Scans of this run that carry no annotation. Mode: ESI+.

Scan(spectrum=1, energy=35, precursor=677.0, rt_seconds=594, mass_to_charge=[662.1], rel_int=[100])

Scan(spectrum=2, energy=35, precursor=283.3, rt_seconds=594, mass_to_charge=[265.2, 247.3, 177.1, 149.0, 171.1, 241.8, 241.1, 227.2, 195.1, 236.9], rel_int=[100, 21, 17, 13, 12, 11, 9, 8, 8, 6])

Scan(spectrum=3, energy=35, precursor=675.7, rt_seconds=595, mass_to_charge=[629.6, 657.6, 642.9], rel_int=[100, 94, 31])

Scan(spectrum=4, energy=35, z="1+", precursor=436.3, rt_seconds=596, mass_to_charge=[391.1, 261.0, 359.9], rel_int=[100, 7, 4])

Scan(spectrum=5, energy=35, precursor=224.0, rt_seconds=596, mass_to_charge=[182.9, 207.1, 182.0, 205.9, 193.0, 208.3, 178.3, 200.9], rel_int=[100, 59, 9, 6, 6, 5, 5, 3])

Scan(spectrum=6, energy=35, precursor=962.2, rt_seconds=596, mass_to_charge=[812.5], rel_int=[100])

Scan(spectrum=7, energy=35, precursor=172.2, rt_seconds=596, mass_to_charge=[130.8, 153.9, 172.0], rel_int=[100, 20, 9])

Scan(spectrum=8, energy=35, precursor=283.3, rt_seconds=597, mass_to_charge=[265.2, 247.3, 242.0, 177.0, 134.8, 133.2, 191.1, 223.1, 129.8, 171.3], rel_int=[100, 74, 26, 23, 22, 13, 9, 9, 7, 7])

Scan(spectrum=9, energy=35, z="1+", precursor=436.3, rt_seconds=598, mass_to_charge=[391.0, 278.8, 215.3], rel_int=[100, 13, 9])

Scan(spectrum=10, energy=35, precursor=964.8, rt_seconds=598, mass_to_charge=[432.3], rel_int=[100])

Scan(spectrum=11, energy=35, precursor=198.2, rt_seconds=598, mass_to_charge=[156.8, 68.9, 180.0, 106.7, 96.1, 121.1, 110.9, 125.3, 113.9, 96.9], rel_int=[100, 76, 60, 50, 43, 41, 38, 35, 35, 35])

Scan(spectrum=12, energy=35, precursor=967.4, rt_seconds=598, mass_to_charge=[900.6, 958.3], rel_int=[100, 39])

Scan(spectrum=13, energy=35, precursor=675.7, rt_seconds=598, mass_to_charge=[657.3, 257.0], rel_int=[100, 69])

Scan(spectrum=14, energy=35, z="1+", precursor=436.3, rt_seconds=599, mass_to_charge=[391.0, 260.7, 406.0, 419.5], rel_int=[100, 12, 5, 4])

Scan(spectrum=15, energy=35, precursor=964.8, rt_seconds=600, mass_to_charge=[469.3], rel_int=[100])

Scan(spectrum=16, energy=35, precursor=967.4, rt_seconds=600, mass_to_charge=[914.4, 592.1], rel_int=[100, 16])

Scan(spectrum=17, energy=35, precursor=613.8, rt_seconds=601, mass_to_charge=[540.3, 600.6, 588.0], rel_int=[100, 62, 47])

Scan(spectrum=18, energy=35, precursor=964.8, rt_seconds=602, mass_to_charge=[765.5, 458.1], rel_int=[100, 80])

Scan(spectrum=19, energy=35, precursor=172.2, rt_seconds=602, mass_to_charge=[130.9, 111.0, 154.0, 125.9, 113.2], rel_int=[100, 11, 10, 4, 3])

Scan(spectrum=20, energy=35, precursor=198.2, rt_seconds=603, mass_to_charge=[97.0, 156.8, 180.0, 121.1, 83.0, 107.0, 128.1, 81.0, 93.0, 114.0], rel_int=[100, 80, 55, 54, 54, 54, 38, 28, 25, 23])

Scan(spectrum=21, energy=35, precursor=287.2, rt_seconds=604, mass_to_charge=[199.1, 269.1, 243.3, 241.3, 259.0, 245.9, 211.1, 187.2, 223.0, 269.7], rel_int=[100, 55, 54, 43, 36, 35, 31, 26, 26, 24])

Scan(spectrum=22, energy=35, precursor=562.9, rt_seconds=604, mass_to_charge=[521.8, 277.2, 516.1], rel_int=[100, 60, 37])

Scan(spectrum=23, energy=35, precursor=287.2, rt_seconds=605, mass_to_charge=[245.9, 269.0, 225.1, 149.0, 251.3, 199.0, 229.5, 215.2, 266.5, 222.9], rel_int=[100, 98, 88, 62, 62, 39, 36, 33, 25, 22])

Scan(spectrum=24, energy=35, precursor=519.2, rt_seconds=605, mass_to_charge=[483.3], rel_int=[100])

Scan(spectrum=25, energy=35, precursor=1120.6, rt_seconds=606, mass_to_charge=[878.2, 990.4], rel_int=[100, 55])

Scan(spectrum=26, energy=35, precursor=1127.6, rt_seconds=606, mass_to_charge=[1064.5, 1109.4], rel_int=[100, 37])

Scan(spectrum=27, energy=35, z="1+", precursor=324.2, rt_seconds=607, mass_to_charge=[268.2], rel_int=[100])

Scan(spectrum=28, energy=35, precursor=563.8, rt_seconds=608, mass_to_charge=[545.8, 522.7, 255.1, 233.1], rel_int=[100, 52, 25, 13])

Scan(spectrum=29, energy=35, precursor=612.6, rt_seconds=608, mass_to_charge=[594.9, 356.3, 527.9, 268.3, 603.8, 239.3, 297.3, 567.5, 338.0, 595.7], rel_int=[100, 63, 58, 55, 53, 50, 44, 35, 31, 28])

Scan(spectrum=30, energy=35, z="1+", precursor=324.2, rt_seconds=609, mass_to_charge=[268.2, 212.1], rel_int=[100, 3])

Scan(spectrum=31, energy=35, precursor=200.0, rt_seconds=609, mass_to_charge=[158.9], rel_int=[100])

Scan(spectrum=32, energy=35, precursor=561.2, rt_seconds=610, mass_to_charge=[326.6, 561.5, 141.8, 542.7], rel_int=[100, 75, 54, 36])

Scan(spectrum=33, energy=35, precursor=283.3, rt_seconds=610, mass_to_charge=[265.2, 247.3, 177.3, 225.3, 241.9, 94.9, 237.2, 163.1, 124.9, 121.0], rel_int=[100, 24, 14, 13, 9, 9, 8, 8, 5, 4])

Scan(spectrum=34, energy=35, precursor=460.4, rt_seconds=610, mass_to_charge=[418.8, 415.0, 423.7, 360.7], rel_int=[100, 37, 32, 11])

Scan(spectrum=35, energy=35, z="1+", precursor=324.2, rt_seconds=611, mass_to_charge=[268.1], rel_int=[100])

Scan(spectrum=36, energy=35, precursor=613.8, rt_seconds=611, mass_to_charge=[595.8, 570.9, 571.7, 265.5, 596.6, 465.0, 585.8, 546.8, 309.6, 572.5], rel_int=[100, 84, 62, 59, 58, 50, 48, 34, 28, 27])

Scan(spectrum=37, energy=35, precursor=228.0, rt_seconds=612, mass_to_charge=[186.9, 154.3, 192.0, 170.0, 111.0], rel_int=[100, 6, 6, 4, 4])

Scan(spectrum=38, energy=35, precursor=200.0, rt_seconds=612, mass_to_charge=[158.9, 182.0, 176.7], rel_int=[100, 9, 3])

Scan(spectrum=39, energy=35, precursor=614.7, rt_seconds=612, mass_to_charge=[596.1, 341.5, 596.8], rel_int=[100, 22, 14])

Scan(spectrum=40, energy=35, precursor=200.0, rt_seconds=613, mass_to_charge=[158.9, 182.1, 176.8, 179.0, 164.4], rel_int=[100, 8, 5, 3, 3])

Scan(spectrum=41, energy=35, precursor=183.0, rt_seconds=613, mass_to_charge=[141.9], rel_int=[100])

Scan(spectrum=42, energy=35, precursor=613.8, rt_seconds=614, mass_to_charge=[551.4, 585.5, 584.1, 323.0], rel_int=[100, 93, 65, 62])

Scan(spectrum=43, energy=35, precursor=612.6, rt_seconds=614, mass_to_charge=[556.3, 568.0, 594.6, 593.3, 265.0], rel_int=[100, 74, 60, 59, 51])

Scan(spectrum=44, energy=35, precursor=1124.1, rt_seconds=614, mass_to_charge=[1079.8, 1039.2, 892.3, 893.0, 783.2], rel_int=[100, 72, 42, 32, 28])

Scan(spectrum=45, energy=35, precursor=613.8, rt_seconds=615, mass_to_charge=[409.6, 567.2, 595.9, 525.7, 486.3], rel_int=[100, 95, 82, 71, 28])

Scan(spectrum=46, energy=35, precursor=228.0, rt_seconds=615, mass_to_charge=[186.9, 191.5, 60.1, 94.7], rel_int=[100, 9, 6, 3])

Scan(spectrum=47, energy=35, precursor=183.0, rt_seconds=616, mass_to_charge=[141.9, 159.7], rel_int=[100, 3])

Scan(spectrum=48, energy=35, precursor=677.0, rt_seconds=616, mass_to_charge=[330.2], rel_int=[100])

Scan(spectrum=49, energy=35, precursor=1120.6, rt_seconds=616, mass_to_charge=[895.6, 878.2], rel_int=[100, 72])

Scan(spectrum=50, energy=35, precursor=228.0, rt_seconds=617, mass_to_charge=[186.9, 207.4, 210.2], rel_int=[100, 6, 4])

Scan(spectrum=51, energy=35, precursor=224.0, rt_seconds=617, mass_to_charge=[183.0, 207.1, 203.0, 210.0, 196.1, 205.6], rel_int=[100, 52, 14, 12, 4, 3])

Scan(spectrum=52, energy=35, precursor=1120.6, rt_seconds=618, mass_to_charge=[1085.5], rel_int=[100])

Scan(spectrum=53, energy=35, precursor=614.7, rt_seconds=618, mass_to_charge=[614.4, 565.8, 221.1, 573.0], rel_int=[100, 61, 28, 11])

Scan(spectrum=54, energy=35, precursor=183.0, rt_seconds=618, mass_to_charge=[141.8], rel_int=[100])

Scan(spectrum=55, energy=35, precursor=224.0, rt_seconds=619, mass_to_charge=[182.9, 207.2, 203.9, 165.0, 208.1], rel_int=[100, 28, 7, 4, 4])

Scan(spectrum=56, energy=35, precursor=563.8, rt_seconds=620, mass_to_charge=[254.3, 313.3, 535.6, 352.7, 545.4, 523.0], rel_int=[100, 92, 56, 28, 26, 11])

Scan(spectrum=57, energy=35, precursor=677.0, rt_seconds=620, mass_to_charge=[613.3], rel_int=[100])

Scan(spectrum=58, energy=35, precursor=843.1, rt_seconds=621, mass_to_charge=[783.9], rel_int=[100])

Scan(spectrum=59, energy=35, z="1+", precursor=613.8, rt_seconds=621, mass_to_charge=[454.5], rel_int=[100])

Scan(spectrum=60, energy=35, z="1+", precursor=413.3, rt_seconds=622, mass_to_charge=[301.2, 395.5, 394.8, 355.3, 213.2, 219.1, 277.1, 189.1, 158.3, 367.1], rel_int=[100, 25, 9, 7, 7, 6, 6, 5, 5, 5])

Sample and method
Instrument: LTQ-FT (Thermo Fisher Scientific)
Sample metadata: blank or medium control
Title: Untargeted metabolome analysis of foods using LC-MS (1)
